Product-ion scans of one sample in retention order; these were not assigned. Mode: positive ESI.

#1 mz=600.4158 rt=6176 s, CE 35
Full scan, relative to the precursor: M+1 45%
+++ >30%: 581.4743, 582.4973, 507.4016, 221.1401. ++ 10-30%: 391.2903, 419.4252, 563.4487, 564.6335, 209.0752, 508.4866.

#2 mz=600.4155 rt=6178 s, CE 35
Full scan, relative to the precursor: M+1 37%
+++ >30%: 581.4852, 582.5018, 507.4236, 221.1112, 391.3205. ++ 10-30%: 419.3297, 377.3913, 431.3630, 508.4389, 441.4405.

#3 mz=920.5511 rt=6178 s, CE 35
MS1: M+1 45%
+++ >30%: 901.7239, 885.7618, 902.6684, 885.0941, 721.6062, 887.6207, 859.7021, 631.7344, 861.8254, 531.8213.

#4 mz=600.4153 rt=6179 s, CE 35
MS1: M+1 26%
+++ >30%: 581.5026, 221.1685, 507.4092, 582.5200. ++ 10-30%: 391.3885, 508.5432, 431.4146, 263.2129, 419.4133, 223.2396.

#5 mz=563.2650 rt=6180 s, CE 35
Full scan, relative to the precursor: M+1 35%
+++ >30%: 504.3654, 505.3759, 545.3873. ++ 10-30%: 546.4044, 490.3464, 503.4228, 491.3887, 506.3854. + <10%: 547.4308, 485.3813.

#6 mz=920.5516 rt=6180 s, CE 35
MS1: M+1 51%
+++ >30%: 885.3187, 901.5966, 859.6514, 721.3550, 675.9861, 609.2076, 876.6190, 902.6279. ++ 10-30%: 861.7128, 834.3390.

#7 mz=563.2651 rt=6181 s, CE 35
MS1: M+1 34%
+++ >30%: 504.3769, 545.3756, 503.4921, 505.3743. ++ 10-30%: 490.4106, 546.3732, 491.3973. + <10%: 548.3890, 489.4796, 431.2679.

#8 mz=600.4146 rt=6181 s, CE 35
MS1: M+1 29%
+++ >30%: 581.5197, 582.4750, 221.0341, 507.4222, 391.3884, 419.3472. ++ 10-30%: 431.3792, 543.4122, 387.3660, 299.2883.

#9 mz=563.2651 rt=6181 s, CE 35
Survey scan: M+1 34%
+++ >30%: 504.3771, 505.3859, 545.3581, 503.4890, 546.3918. ++ 10-30%: 490.3712, 491.3802, 506.4144. + <10%: 485.3549, 547.3743.

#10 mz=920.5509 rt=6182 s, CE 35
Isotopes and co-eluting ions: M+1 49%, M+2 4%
+++ >30%: 885.4443, 721.6052, 901.4764, 902.4586, 859.8901, 873.9777. ++ 10-30%: 624.6000, 861.5986, 565.5984, 876.1835.

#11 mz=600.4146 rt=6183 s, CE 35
+++ >30%: 581.4554, 221.2050, 507.4820, 582.5245, 419.2977, 391.3852. ++ 10-30%: 431.3817, 365.3502, 223.2282, 387.4326.

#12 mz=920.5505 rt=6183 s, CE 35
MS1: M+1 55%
+++ >30%: 901.7103, 885.2283. ++ 10-30%: 859.6727, 862.0174, 902.7065, 874.0255, 647.1899, 875.0591, 888.6270, 721.6659.

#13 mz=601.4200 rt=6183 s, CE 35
+++ >30%: 582.5049, 221.1392, 508.3249, 583.5948. ++ 10-30%: 222.2023, 420.3712, 392.3864, 564.5700, 300.2458, 544.4733.

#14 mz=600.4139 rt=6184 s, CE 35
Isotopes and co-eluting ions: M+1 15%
+++ >30%: 581.4806, 221.1458, 582.4725, 391.3856, 419.3320, 507.4100, 299.3065. ++ 10-30%: 387.3170, 365.2743, 431.4294.

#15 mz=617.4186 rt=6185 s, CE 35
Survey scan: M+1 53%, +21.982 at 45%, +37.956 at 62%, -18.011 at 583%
+++ >30%: 598.5184, 599.5720, 524.4437, 559.5350. ++ 10-30%: 558.4504, 221.0995, 523.4995, 287.2859, 430.3784, 580.2798.

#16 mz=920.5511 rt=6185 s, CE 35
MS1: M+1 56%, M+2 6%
+++ >30%: 885.3482, 901.6866, 902.7305, 859.5848, 721.5409. ++ 10-30%: 861.6332, 666.0893, 855.9370, 545.3942, 876.5197.

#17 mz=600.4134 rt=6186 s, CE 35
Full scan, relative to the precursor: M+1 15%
+++ >30%: 221.0927, 581.4949, 391.3651, 419.3489, 582.5467, 507.3245, 431.4585, 387.3685, 299.2065. ++ 10-30%: 223.1845.

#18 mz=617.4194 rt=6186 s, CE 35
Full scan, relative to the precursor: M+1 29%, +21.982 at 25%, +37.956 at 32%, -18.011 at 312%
+++ >30%: 598.4407, 599.4587, 524.4774, 221.0689. ++ 10-30%: 299.3168, 558.5674, 445.4398, 559.4576, 523.3995, 581.4721.

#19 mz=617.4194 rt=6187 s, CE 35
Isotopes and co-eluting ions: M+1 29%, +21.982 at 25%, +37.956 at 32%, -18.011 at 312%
+++ >30%: 599.4634, 600.4938. ++ 10-30%: 525.4309, 221.0797, 391.1777, 581.5428, 559.5302, 431.4452. + <10%: 287.3175, 560.4868.

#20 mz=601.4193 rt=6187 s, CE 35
+++ >30%: 582.5080, 221.1012, 420.3596. ++ 10-30%: 508.3721, 392.3472, 222.1810, 432.4949, 583.5139, 544.3757, 431.4125.

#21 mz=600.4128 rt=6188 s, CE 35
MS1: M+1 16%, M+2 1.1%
+++ >30%: 221.1621, 581.4675, 391.2339, 419.3026, 431.3023, 582.5647, 507.4020. ++ 10-30%: 387.3610, 299.3287, 543.4393.

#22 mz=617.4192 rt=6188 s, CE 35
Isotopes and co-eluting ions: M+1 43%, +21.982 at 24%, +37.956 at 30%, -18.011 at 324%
+++ >30%: 598.4822, 599.5124, 524.4635, 221.1758. ++ 10-30%: 525.5213, 523.5986, 287.2180, 431.3934, 430.1913, 514.4725.

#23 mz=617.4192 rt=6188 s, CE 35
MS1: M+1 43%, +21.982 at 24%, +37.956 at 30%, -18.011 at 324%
+++ >30%: 599.4893. ++ 10-30%: 600.5059, 525.4199, 221.1877, 559.4562, 431.2506, 581.4516. + <10%: 391.3331, 299.3240, 560.4573.

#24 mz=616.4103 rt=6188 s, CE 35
+++ >30%: 523.4612, 597.4807, 598.5839, 524.4400. ++ 10-30%: 221.1917, 579.4577, 429.3634, 505.5555. + <10%: 407.2996, 287.2982.

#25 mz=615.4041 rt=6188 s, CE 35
+++ >30%: 597.4448, 523.3964. ++ 10-30%: 221.1407, 579.5775, 389.3460, 505.4111, 407.4358. + <10%: 557.6368, 387.2846, 509.4926.

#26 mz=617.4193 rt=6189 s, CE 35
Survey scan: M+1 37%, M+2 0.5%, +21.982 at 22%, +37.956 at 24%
+++ >30%: 599.5250, 598.4505, 524.4063, 221.1464. ++ 10-30%: 525.3765, 431.4575, 391.2822, 390.3387, 558.4594, 559.5421.

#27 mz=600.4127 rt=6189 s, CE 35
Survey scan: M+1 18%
+++ >30%: 221.0617, 581.4387, 391.2923, 419.3651, 431.3752, 582.4607, 387.2613, 507.3872, 299.2786. ++ 10-30%: 543.4023.

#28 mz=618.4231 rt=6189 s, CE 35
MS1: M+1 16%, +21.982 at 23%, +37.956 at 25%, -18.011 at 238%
+++ >30%: 599.4659, 600.5317. ++ 10-30%: 525.5034, 221.1035, 559.5264, 391.1701, 431.3446, 581.4368. + <10%: 524.8260, 299.3183.

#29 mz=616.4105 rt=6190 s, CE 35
+++ >30%: 523.3692, 597.4737, 598.4579, 524.5030. ++ 10-30%: 221.1334, 579.4560, 287.2137, 505.2768. + <10%: 509.3480, 557.4567.

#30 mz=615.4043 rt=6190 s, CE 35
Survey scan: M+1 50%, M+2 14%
+++ >30%: 523.4143, 597.4213. ++ 10-30%: 221.1824, 579.5012, 505.4877, 389.3981. + <10%: 407.2537, 557.5674, 377.2842, 417.2524.

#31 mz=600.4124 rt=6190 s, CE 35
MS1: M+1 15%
+++ >30%: 221.2155, 581.5386, 419.2637, 391.2772, 582.5427, 387.2917, 299.2740. ++ 10-30%: 431.3681, 543.4455, 507.3948.

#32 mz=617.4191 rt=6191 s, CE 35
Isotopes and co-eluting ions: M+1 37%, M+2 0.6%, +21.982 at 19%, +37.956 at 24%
+++ >30%: 599.4741, 598.4976, 524.5128, 221.1427. ++ 10-30%: 525.4845, 523.5630, 390.3880, 391.4044, 431.4729, 299.3560.

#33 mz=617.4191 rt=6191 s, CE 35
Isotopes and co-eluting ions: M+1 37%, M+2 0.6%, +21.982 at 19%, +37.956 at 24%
+++ >30%: 599.4420. ++ 10-30%: 600.4569, 525.4402, 431.4429, 221.1788, 391.2818, 559.5004. + <10%: 581.4991, 299.2320, 223.1300.

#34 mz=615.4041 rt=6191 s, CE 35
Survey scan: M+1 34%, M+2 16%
+++ >30%: 523.4122, 597.5240. ++ 10-30%: 221.1545, 509.3771. + <10%: 579.5529, 505.4839, 389.3850, 407.3833, 457.3843, 557.5504.

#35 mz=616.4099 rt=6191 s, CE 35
+++ >30%: 523.4394, 597.4333, 598.5778. ++ 10-30%: 221.1194, 524.5528, 579.4728, 389.3104, 505.4258. + <10%: 287.2516, 429.4506.

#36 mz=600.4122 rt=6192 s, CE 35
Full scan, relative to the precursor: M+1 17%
+++ >30%: 221.1310, 581.4713, 391.3945, 419.3906, 507.3589, 582.5000, 387.2963. ++ 10-30%: 543.3853, 431.5236, 181.0189.

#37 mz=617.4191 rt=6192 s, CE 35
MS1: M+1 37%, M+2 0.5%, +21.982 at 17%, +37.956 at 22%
+++ >30%: 599.5493, 598.5118, 524.4146, 221.1297. ++ 10-30%: 525.4139, 431.4120, 523.3536, 287.3099, 580.4797, 391.2556.

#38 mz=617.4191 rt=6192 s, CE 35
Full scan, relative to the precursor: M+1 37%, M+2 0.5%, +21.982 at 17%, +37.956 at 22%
+++ >30%: 599.5012, 600.4865. ++ 10-30%: 525.4366, 431.4028, 221.1663, 581.5275, 559.5347. + <10%: 391.3240, 524.4103, 299.0553.

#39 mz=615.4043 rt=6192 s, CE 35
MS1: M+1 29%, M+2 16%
+++ >30%: 523.3967, 597.4332. ++ 10-30%: 221.1189, 509.4717. + <10%: 579.5056, 407.2452, 505.4904, 557.4739, 389.2522, 541.4526.

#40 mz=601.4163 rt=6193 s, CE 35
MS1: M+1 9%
+++ >30%: 582.4716, 221.2023, 222.2143, 392.3064, 583.5063, 420.3574. ++ 10-30%: 432.4353, 544.4365, 388.4415, 300.2155.

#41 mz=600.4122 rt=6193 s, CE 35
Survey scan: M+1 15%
+++ >30%: 221.1801, 581.4786, 391.3604, 419.3553, 299.2946, 431.3983, 582.5206. ++ 10-30%: 387.3381, 543.4673, 507.4338.

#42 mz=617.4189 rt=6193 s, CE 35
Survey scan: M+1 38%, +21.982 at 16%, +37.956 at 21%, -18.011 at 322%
+++ >30%: 598.4683, 599.5712, 524.5089, 221.0653. ++ 10-30%: 523.6481, 525.6108, 287.2002, 299.2943, 580.4919, 510.3339.

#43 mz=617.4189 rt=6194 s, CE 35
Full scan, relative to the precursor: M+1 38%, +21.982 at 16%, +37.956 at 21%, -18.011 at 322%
+++ >30%: 599.5073. ++ 10-30%: 600.4653, 525.5095, 221.1554, 431.3595, 391.2827, 581.5209. + <10%: 559.4283, 524.6807, 299.2551.

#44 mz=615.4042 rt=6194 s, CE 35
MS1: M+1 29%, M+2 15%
+++ >30%: 523.4775, 597.4288. ++ 10-30%: 221.1383, 505.4874. + <10%: 579.4449, 557.5526, 509.4080, 389.3743, 417.3491, 387.4294.

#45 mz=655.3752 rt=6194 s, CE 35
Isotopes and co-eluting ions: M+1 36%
+++ >30%: 597.4050, 563.4052. ++ 10-30%: 549.4219. + <10%: 505.5089, 491.4131.

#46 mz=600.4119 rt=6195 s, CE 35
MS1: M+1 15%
+++ >30%: 581.5150, 221.1181, 391.3057, 419.3696, 431.3505, 543.4262, 299.2250. ++ 10-30%: 387.3494, 582.6382, 507.4264.

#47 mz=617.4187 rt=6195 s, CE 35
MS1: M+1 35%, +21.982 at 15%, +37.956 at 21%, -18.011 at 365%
+++ >30%: 599.5827, 598.4173, 524.4474. ++ 10-30%: 220.9842, 525.4768, 523.3394, 431.3878, 390.3576, 559.5814, 581.5120.

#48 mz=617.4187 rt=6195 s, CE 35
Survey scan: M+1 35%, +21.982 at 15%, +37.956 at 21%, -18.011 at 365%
+++ >30%: 599.4663. ++ 10-30%: 600.4922, 525.4333, 431.2280, 221.1268, 391.2573, 559.4879. + <10%: 581.4875, 299.2837, 543.3221.

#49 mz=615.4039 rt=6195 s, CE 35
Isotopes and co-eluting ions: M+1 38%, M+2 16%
+++ >30%: 523.4178, 597.5565. ++ 10-30%: 221.1523, 579.4290, 505.4194, 509.5007, 557.4435. + <10%: 389.3759, 387.4164, 407.3696.

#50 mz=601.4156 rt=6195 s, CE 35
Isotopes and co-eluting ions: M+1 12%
+++ >30%: 582.4573, 221.0834, 392.3118, 420.3149, 544.3835, 432.4201. ++ 10-30%: 222.1369, 583.5228, 391.3094, 419.3392.

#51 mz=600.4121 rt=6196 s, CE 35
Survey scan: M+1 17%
+++ >30%: 221.0824, 581.4850, 391.3184, 431.2922, 582.4449, 419.4524, 387.2602. ++ 10-30%: 507.3146, 543.3930, 299.1912.

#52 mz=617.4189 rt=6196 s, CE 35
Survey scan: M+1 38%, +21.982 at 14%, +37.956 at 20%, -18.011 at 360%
+++ >30%: 598.4722, 599.5840, 524.4040, 221.1242. ++ 10-30%: 523.4996, 525.4586, 581.5554, 558.3268, 391.3862, 390.3263.

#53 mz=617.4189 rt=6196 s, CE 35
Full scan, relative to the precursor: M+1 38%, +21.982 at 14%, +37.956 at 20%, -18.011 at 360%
+++ >30%: 599.4791. ++ 10-30%: 525.4296, 600.4982, 221.0996, 431.3675, 559.4789. + <10%: 391.3280, 581.4454, 223.1706, 560.3842.

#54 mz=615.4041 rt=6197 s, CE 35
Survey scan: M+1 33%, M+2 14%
+++ >30%: 523.4125, 597.4146. ++ 10-30%: 221.1275, 505.4299, 579.5780, 509.4274. + <10%: 389.3875, 407.2850, 429.4940, 247.1044.

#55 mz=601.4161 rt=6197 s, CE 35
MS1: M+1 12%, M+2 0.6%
+++ >30%: 582.4442, 221.0769, 222.2313, 583.6015, 420.4691, 392.3646, 432.3906, 544.4099. ++ 10-30%: 419.4890, 181.1444.

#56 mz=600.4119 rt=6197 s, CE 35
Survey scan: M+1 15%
+++ >30%: 221.1351, 581.5004, 391.2415, 419.3025, 431.4453, 543.3522. ++ 10-30%: 582.5961, 387.2999, 222.2188, 299.2777.

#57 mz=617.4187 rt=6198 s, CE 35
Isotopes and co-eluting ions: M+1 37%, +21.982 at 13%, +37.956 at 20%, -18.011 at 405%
+++ >30%: 598.4509, 524.4493, 599.5873. ++ 10-30%: 221.1304, 523.6467, 525.5136, 391.3601, 431.3604, 287.1762, 299.2454.

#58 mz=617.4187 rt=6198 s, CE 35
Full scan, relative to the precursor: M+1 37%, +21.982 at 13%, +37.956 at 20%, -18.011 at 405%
+++ >30%: 599.4153, 600.5930. ++ 10-30%: 525.4576, 431.4651, 221.0716, 391.3374. + <10%: 559.5535, 581.6160, 524.3355, 299.1677.

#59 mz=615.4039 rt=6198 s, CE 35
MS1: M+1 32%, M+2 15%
+++ >30%: 523.5109, 597.5657. ++ 10-30%: 221.1534, 557.4332, 579.6003, 509.3955. + <10%: 505.3294, 389.2388, 429.4368, 407.3220.

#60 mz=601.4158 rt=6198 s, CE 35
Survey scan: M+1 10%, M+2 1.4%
+++ >30%: 582.5291, 221.0887, 392.3652, 222.1640, 420.4156. ++ 10-30%: 583.5625, 544.3698, 419.2919, 223.1957, 432.3926.

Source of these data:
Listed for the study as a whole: Petroselinum crispum, blank sample
Acquired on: LTQ-FT (Thermo Fisher Scientific)
Sample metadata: tissue: shoot; cultivar: Paramount; organism: Petroselinum crispum; treatment: cultivation shelf grown, 34S labeled
Data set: LC-MS analysis of parsley
